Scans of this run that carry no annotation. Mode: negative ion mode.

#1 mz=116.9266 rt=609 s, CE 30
72.0072	1
73.0277	14
74.0229	1
90.0079	1
99.0069	2
99.9239	14
100.9239	2
116.9267	100

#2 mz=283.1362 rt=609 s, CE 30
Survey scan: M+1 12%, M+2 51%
251.1099	75
252.1132	9
283.1361	100

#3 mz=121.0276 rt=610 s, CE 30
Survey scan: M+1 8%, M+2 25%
66.0329	1
67.0283	2
79.0283	1
94.0279	16
95.0233	1
108.0197	1
121.0276	100

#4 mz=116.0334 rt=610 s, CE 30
73.0277	66
74.0229	6
89.0125	8
90.0080	5
99.0070	8
99.9239	100
116.0333	9

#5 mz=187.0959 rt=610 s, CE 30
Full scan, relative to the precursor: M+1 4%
59.0121	7
61.9863	5
79.9555	6
97.0639	6
99.9239	10
107.0484	14
115.9189	7
125.0953	100
126.0988	7
141.8663	16
159.8768	9
160.0498	7
169.0851	4
187.0958	77

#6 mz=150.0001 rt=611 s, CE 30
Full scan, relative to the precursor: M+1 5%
59.0120	2
65.0128	4
65.9966	2
67.0284	4
71.0119	1
83.0232	4
91.0282	3
101.0223	2
107.0484	2
108.0185	6
108.0437	2
108.0548	5
109.0388	8
123.0181	6
123.0435	1
123.0546	2
136.0149	5
150.0001	100

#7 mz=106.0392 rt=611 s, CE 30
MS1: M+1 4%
64.0175	12
65.0128	22
65.9967	2
106.0392	100

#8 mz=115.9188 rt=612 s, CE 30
73.0277	39
74.0227	3
88.0386	2
89.0127	3
99.0070	3
99.9239	55
115.9189	100

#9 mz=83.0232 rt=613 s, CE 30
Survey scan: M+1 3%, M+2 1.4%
66.9575	2
69.3977	1
83.0232	100

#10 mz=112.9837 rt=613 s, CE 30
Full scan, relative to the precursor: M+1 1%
68.9939	100
69.0326	8
72.0070	6
85.0275	9
112.9836	6

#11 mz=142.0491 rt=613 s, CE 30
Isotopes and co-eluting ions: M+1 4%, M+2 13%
71.0118	5
77.8990	5
78.9172	6
99.0430	15
114.0543	6
116.0234	18
142.0490	100

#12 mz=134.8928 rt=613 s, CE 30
65.0127	2
92.0235	23
99.9238	2
108.0377	1
134.8928	100

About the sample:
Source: Homo sapiens
Study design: Human colorectal cancer RKO cells stably expressing negative control or SIRT3-targeting shRNA were compared by untargeted metabolomics. Cells were treated with nicotinamide and deprived of pyruvate for 72 h to study how SIRT3 affects cell metabolism.
Sample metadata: time: 72 h pyruvate deprivation; treatment: nicotinamide 10 mM for 6 h, then pyruvate deprivation; genotype: wild type (negative control shRNA); strain: RKO; material: colorectal cancer cells; method: negative mode, HSS T3 reversed phase
Title: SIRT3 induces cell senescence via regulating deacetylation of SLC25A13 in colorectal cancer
